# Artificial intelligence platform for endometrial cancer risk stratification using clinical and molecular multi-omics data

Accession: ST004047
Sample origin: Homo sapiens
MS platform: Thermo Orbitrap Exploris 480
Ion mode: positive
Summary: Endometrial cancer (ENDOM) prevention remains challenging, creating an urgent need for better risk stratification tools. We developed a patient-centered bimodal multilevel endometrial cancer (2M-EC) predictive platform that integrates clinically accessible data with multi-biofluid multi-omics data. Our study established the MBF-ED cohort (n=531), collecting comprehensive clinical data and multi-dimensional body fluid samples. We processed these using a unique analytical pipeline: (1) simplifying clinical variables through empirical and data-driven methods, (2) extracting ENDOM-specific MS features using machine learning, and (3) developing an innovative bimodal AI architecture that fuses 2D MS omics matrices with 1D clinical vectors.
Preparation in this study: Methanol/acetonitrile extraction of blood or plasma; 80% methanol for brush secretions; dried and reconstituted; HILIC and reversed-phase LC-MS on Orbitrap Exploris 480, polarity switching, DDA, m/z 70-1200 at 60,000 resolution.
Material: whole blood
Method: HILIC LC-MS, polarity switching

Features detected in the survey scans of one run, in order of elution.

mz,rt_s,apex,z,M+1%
500.351,221,2.9e6,-,-
112.965,221,2.7e6,-,-
1006.692,221,2.5e6,-,-
511.395,221,2.3e6,-,-
313.274,222,5.8e6,-,-
528.307,222,3.4e6,-,-
977.649,223,4.6e6,-,-
496.414,223,3.8e6,-,-
510.392,224,5.8e6,-,-
1003.708,224,4.6e6,-,-
977.696,225,5.7e6,-,-
361.274,225,1.7e6,-,-
1029.626,225,1.6e6,-,-
516.306,225,3.3e6,-,-
507.364,225,1.0e6,-,-
412.306,226,4.2e6,1,27
504.307,226,4.1e6,-,-
339.289,226,2.8e6,-,-
492.309,226,2.5e6,-,-
450.298,226,1.5e6,-,-
481.349,226,1.2e6,-,-
524.275,226,1.1e6,-,-
460.282,227,2.7e6,1,25
784.584,227,2.4e6,-,-
208.133,227,2.1e6,-,-
505.346,227,1.6e6,-,-
436.282,227,1.5e6,-,-
85.029,227,1.4e6,-,-
306.279,227,1.0e6,-,-
326.196,227,9.8e5,-,-
312.207,227,9.2e5,-,-
257.059,227,6.9e5,-,-
466.293,227,4.5e5,-,-
300.217,227,4.7e6,1,16
506.264,227,4.5e6,1,28
516.249,227,2.6e6,-,-
786.600,227,1.8e6,-,-
457.233,227,1.6e6,-,-
431.217,227,1.5e6,-,-
466.329,227,1.4e6,-,-
570.355,227,1.0e6,-,-
445.269,227,9.1e5,-,-
519.405,227,5.9e5,-,-
560.311,228,2.2e6,1,35
483.248,228,1.3e6,-,-
569.343,228,8.7e5,-,-
538.231,228,7.3e5,-,-
582.295,228,5.6e5,-,-
756.553,228,5.5e5,-,-
806.569,229,2.5e6,-,-
559.299,229,1.7e6,-,-
785.587,229,1.2e6,-,-
550.386,229,8.0e5,-,-
235.108,229,5.2e5,-,-
358.259,229,6.0e6,1,18
388.306,229,5.8e6,1,19
782.569,229,4.7e6,-,-
583.255,229,4.0e6,1,40
476.276,229,3.9e6,1,19
562.326,229,3.0e6,1,36
454.328,229,2.6e6,1,26
566.322,229,1.5e6,-,-
808.583,229,1.3e6,-,-
229.144,229,1.2e6,-,-
492.248,229,9.2e5,-,-
251.128,229,8.0e5,-,-
498.257,229,7.4e5,-,-
796.525,229,6.8e5,-,-
967.636,229,6.6e5,-,-
452.277,229,6.4e5,-,-
485.264,229,6.3e5,-,-
430.270,229,5.8e5,-,-
701.558,229,5.7e5,-,-
532.337,229,4.9e5,-,-
384.274,230,3.7e6,-,-
339.268,230,3.3e6,1,28
450.321,230,1.8e6,1,38
356.243,230,1.7e6,-,-
495.380,230,1.5e6,-,-
487.280,230,8.3e5,-,-
275.143,230,5.5e5,-,-
581.239,230,5.5e5,-,-
174.103,231,1.8e6,1,14
780.552,231,1.6e6,-,-
321.258,231,1.2e6,1,34
440.314,231,9.2e5,-,-
804.551,231,7.3e5,1,50
488.277,231,3.5e6,1,33
783.573,231,2.3e6,-,-
494.287,231,1.5e6,1,34
807.572,231,1.4e6,-,-
510.259,231,1.1e6,-,-
159.076,231,1.1e6,-,-
201.164,231,6.3e5,-,-
257.150,231,6.1e5,-,-
279.232,231,5.6e5,-,-
116.107,231,5.5e5,-,-
809.588,232,7.4e5,-,-
560.335,232,7.0e5,1,42
510.319,233,1.2e6,1,33
528.329,233,1.2e6,1,35
130.065,233,8.0e5,-,-
781.555,233,7.1e5,-,-
479.229,233,4.7e5,-,-
562.349,233,2.3e6,1,29
578.322,233,1.3e6,1,37
166.072,233,5.5e5,-,-
362.151,234,3.5e6,-,-
490.207,234,1.0e6,-,-
286.140,234,7.2e5,-,-
382.259,234,6.3e5,-,-
280.191,234,4.9e5,-,-
291.070,235,3.0e6,1,10
208.170,235,1.7e6,1,16
111.055,235,7.9e5,-,-
212.139,235,6.5e5,-,-
309.042,235,5.3e5,-,-
205.064,235,5.2e5,-,-
360.274,235,5.3e6,1,23
621.232,235,7.0e5,1,41
308.184,235,6.1e5,-,-
560.372,235,4.9e5,1,49
246.124,236,5.6e6,1,12
175.071,236,1.7e6,-,-
526.350,236,5.6e5,1,32
307.044,237,5.7e6,1,11
240.102,237,5.5e6,1,17
538.350,237,2.2e6,1,30
227.128,237,1.7e6,1,13
536.336,237,1.7e6,1,26
85.029,237,1.6e6,-,-
363.154,237,9.5e5,-,-
811.604,237,5.8e5,-,-
101.107,237,4.5e5,-,-
274.202,237,2.8e6,1,14
245.150,237,9.0e5,-,-
455.140,237,7.2e5,1,26
454.147,237,5.1e5,-,-
100.112,238,4.7e6,1,7
159.028,239,8.5e5,-,-
138.055,239,6.1e6,1,9
550.290,239,4.6e6,1,31
453.143,239,2.2e6,-,-
475.243,239,9.7e5,1,28
163.050,239,5.3e5,-,-
775.484,239,5.1e5,2,81
170.118,239,5.0e5,-,-
498.319,239,4.6e5,1,37
299.139,240,4.7e6,1,20
267.132,240,1.4e6,1,16
615.245,240,1.0e6,1,37
787.603,240,8.9e5,-,-
243.134,240,8.6e5,1,21
797.494,240,4.7e5,2,80
263.111,240,1.2e6,-,-
128.071,240,1.2e6,-,-
84.044,241,1.5e6,-,-
158.154,241,6.7e5,-,-
316.096,241,5.3e5,-,-
301.118,242,1.3e6,1,16
302.196,242,9.5e5,-,-
186.113,242,9.4e5,-,-
180.102,242,7.9e5,-,-
84.081,242,5.3e5,-,-
173.092,242,5.0e5,-,-
74.097,243,3.3e6,1,5
430.270,243,1.1e6,1,35
302.102,243,9.5e5,1,22
83.061,243,7.0e5,-,-
206.118,243,6.6e5,-,-
355.263,243,5.6e5,1,28
203.049,244,1.2e6,1,10
468.362,244,1.1e6,1,29
325.056,244,6.1e5,-,-
84.045,244,3.4e6,-,-
285.135,244,2.6e6,1,17
284.186,244,2.5e6,1,18
248.092,244,2.0e6,-,-
129.066,244,1.3e6,-,-
247.108,244,1.1e6,-,-
158.129,244,1.0e6,-,-
309.082,244,6.7e5,-,-
136.076,244,6.6e5,-,-
91.054,244,5.7e5,-,-
141.113,244,4.5e5,-,-
512.353,245,2.4e6,1,32
330.228,245,1.9e6,1,20
169.134,245,1.3e6,-,-
288.254,245,9.9e5,-,-
129.102,245,8.3e5,-,-
114.128,245,6.8e5,-,-
235.108,245,6.6e5,-,-
212.139,246,2.6e6,1,11
402.285,246,7.8e5,1,25
288.160,246,2.0e6,1,20
272.186,246,1.6e6,1,16
510.336,246,8.9e5,1,32
480.213,246,6.8e5,1,26
464.192,247,2.1e6,1,26
85.029,247,1.0e6,-,-
210.124,247,8.3e5,-,-
201.112,247,5.0e5,-,-
100.022,248,2.2e6,-,-
160.133,248,1.0e6,-,-
328.212,248,1.6e6,1,20
484.321,249,2.4e6,1,32
464.218,249,1.0e6,1,26
440.331,249,9.7e5,1,30
348.135,249,8.3e5,1,18
304.300,250,5.3e5,-,-
343.223,250,6.3e5,1,25
185.165,251,1.3e6,1,11
688.345,251,6.6e5,1,36
258.170,252,1.8e6,1,15
99.092,252,1.4e6,-,-
302.103,252,9.4e5,1,16
568.244,252,6.4e5,1,42
301.118,252,1.6e6,1,16
87.092,252,1.2e6,-,-
266.114,252,9.5e5,-,-
664.346,252,7.1e5,1,40
341.111,252,4.5e5,-,-
197.128,254,6.8e5,-,-
414.300,254,3.3e6,1,28
207.113,254,1.6e6,1,12
198.124,254,1.4e6,1,12
160.076,254,1.2e6,-,-
107.049,254,6.5e5,-,-
100.112,255,2.1e6,1,7
118.086,255,1.6e6,-,-
640.345,255,1.1e6,1,34
144.065,255,9.1e5,-,-
454.293,255,7.7e5,1,26
127.098,256,3.8e6,1,6
647.235,256,1.5e6,1,32
315.134,256,9.3e5,1,21
85.076,256,8.2e5,-,-
443.145,256,6.5e5,1,25
318.227,256,5.3e5,-,-
461.155,256,5.0e5,1,28
703.201,256,2.9e6,1,39
723.298,256,6.8e5,1,61
273.049,256,5.4e5,-,-
263.176,256,4.6e5,1,18
315.145,258,5.0e5,-,-
158.118,258,1.2e6,1,10
203.139,258,9.0e5,-,-
230.096,258,5.3e5,-,-
128.082,258,4.5e5,-,-
330.227,259,2.0e6,1,20
220.108,259,1.9e6,-,-
118.086,259,1.8e6,-,-
246.124,259,8.8e5,1,15
130.097,259,6.6e5,-,-
265.982,259,5.8e5,-,-
252.171,260,1.3e6,1,16
267.980,260,6.4e5,-,-
272.186,260,6.1e5,-,-
85.028,260,6.3e5,-,-
135.003,261,5.0e5,-,-
374.254,261,5.0e5,1,22
583.757,262,1.8e6,1,12
516.153,262,1.5e6,1,28
71.060,262,1.2e6,-,-
91.054,262,5.9e5,-,-
605.237,262,5.3e6,1,42
500.179,262,4.6e6,1,29
306.102,262,3.4e6,1,15
582.246,262,2.0e6,-,-
621.211,262,2.0e6,1,42
581.239,262,1.7e6,-,-
187.097,262,6.6e5,-,-
224.128,262,6.0e5,-,-
115.050,263,2.2e6,-,-
603.293,264,3.6e6,1,35
361.274,264,1.8e6,1,24
643.285,264,1.4e6,1,37
85.029,264,1.3e6,-,-
621.303,264,1.3e6,1,32
659.259,264,6.4e5,1,31
146.118,264,5.5e5,-,-
583.321,264,5.5e5,1,36
645.300,264,4.5e5,1,38
581.308,265,8.1e5,1,28
339.290,265,7.6e5,1,27
486.379,266,9.0e5,1,35
505.211,266,5.8e5,-,-
171.149,266,5.2e5,-,-
266.139,266,8.0e5,1,19
579.293,267,1.6e6,1,30
619.286,267,7.2e5,1,33
337.274,268,1.9e6,1,24
173.129,268,1.6e6,1,10
253.109,268,8.6e5,2,26
144.113,268,7.7e5,-,-
188.176,268,5.8e5,-,-
417.240,268,4.8e5,-,-
485.268,268,6.1e5,1,38
254.108,268,5.9e5,2,24
192.102,268,5.8e5,-,-
194.104,268,4.7e5,-,-
71.061,269,1.4e6,-,-
464.314,269,4.8e5,1,22
118.086,270,2.8e6,-,-
262.119,270,2.0e6,1,15
226.082,270,1.1e6,1,11
484.364,270,1.0e6,1,31
504.272,270,1.0e6,1,26
315.134,270,7.9e5,1,22
471.176,270,7.4e5,1,32
193.097,270,5.2e5,-,-
412.285,270,4.9e6,1,27
430.295,270,2.3e6,1,32
488.298,270,2.1e6,1,30
302.196,270,1.0e6,1,17
337.253,270,7.5e5,1,24
466.316,270,7.3e5,1,28
448.306,270,6.9e5,1,31
144.077,270,5.2e5,-,-
526.254,270,4.9e5,1,31
142.086,271,5.2e5,-,-
510.280,271,5.2e5,1,39
166.061,271,4.7e5,-,-
290.160,272,7.9e5,1,13
120.079,272,4.2e6,-,-
281.107,273,1.7e6,1,13
99.092,273,6.5e5,-,-
244.080,274,3.2e6,1,9
244.155,274,2.7e6,1,13
260.054,274,1.5e6,1,14
438.298,274,6.1e5,1,27
210.050,274,4.0e6,1,12
226.024,274,1.1e6,-,-
649.250,274,6.0e5,1,37
77.039,274,4.6e5,-,-
149.060,275,5.0e6,1,10
79.054,275,8.6e5,-,-
104.100,275,4.7e5,-,-
509.335,276,1.9e6,1,28
531.317,276,5.2e5,-,-
131.049,276,2.8e6,1,12
107.049,276,2.2e6,-,-
117.057,276,9.9e5,-,-
307.144,276,8.9e5,-,-
491.107,276,6.3e5,-,-
458.347,277,2.8e6,1,33
91.054,277,2.0e6,1,10
475.133,277,1.9e6,-,-
143.072,277,1.2e6,-,-
93.070,277,8.2e5,-,-
115.054,277,7.9e5,-,-
190.086,277,7.9e5,-,-
203.082,277,7.8e5,-,-
121.078,277,6.8e5,-,-
157.076,277,6.6e5,-,-
384.110,277,4.5e5,-,-
631.240,278,2.5e6,1,33
201.066,278,8.0e5,-,-
196.108,278,4.2e6,1,11
132.081,278,3.7e6,1,10
160.076,278,1.5e6,-,-
701.204,278,1.2e6,1,44
130.065,278,1.1e6,-,-
653.222,278,8.7e5,-,-
669.195,278,6.4e5,-,-
218.093,278,4.6e5,-,-
243.053,279,2.6e6,1,13
142.065,279,1.0e6,-,-
104.112,279,1.0e6,-,-
166.096,279,6.3e5,-,-
120.087,279,6.0e5,-,-
104.113,279,5.8e5,-,-
192.066,280,2.8e6,-,-
209.092,280,2.5e6,1,19
227.079,280,1.1e6,-,-
476.136,280,6.3e5,-,-
265.035,280,2.0e6,1,13
534.295,280,9.9e5,-,-
94.065,281,1.1e6,-,-
307.044,281,1.0e6,-,-
85.028,281,1.0e6,-,-
136.076,281,6.1e5,-,-
319.136,282,1.3e6,1,13
335.110,282,9.8e5,1,15
246.095,282,9.5e5,-,-
253.056,282,8.2e5,-,-
281.009,282,6.0e5,-,-
86.093,282,5.2e5,-,-
189.124,282,5.2e5,-,-
132.095,282,4.8e5,-,-
86.100,282,6.0e5,-,-
173.081,283,5.6e5,-,-
456.332,284,5.5e6,1,30
363.163,284,1.1e6,1,17
379.137,284,1.1e6,-,-
655.238,284,6.6e5,1,39
186.087,284,5.2e5,-,-
585.228,284,5.1e5,-,-
224.113,284,4.8e5,-,-
176.066,284,2.8e6,1,9
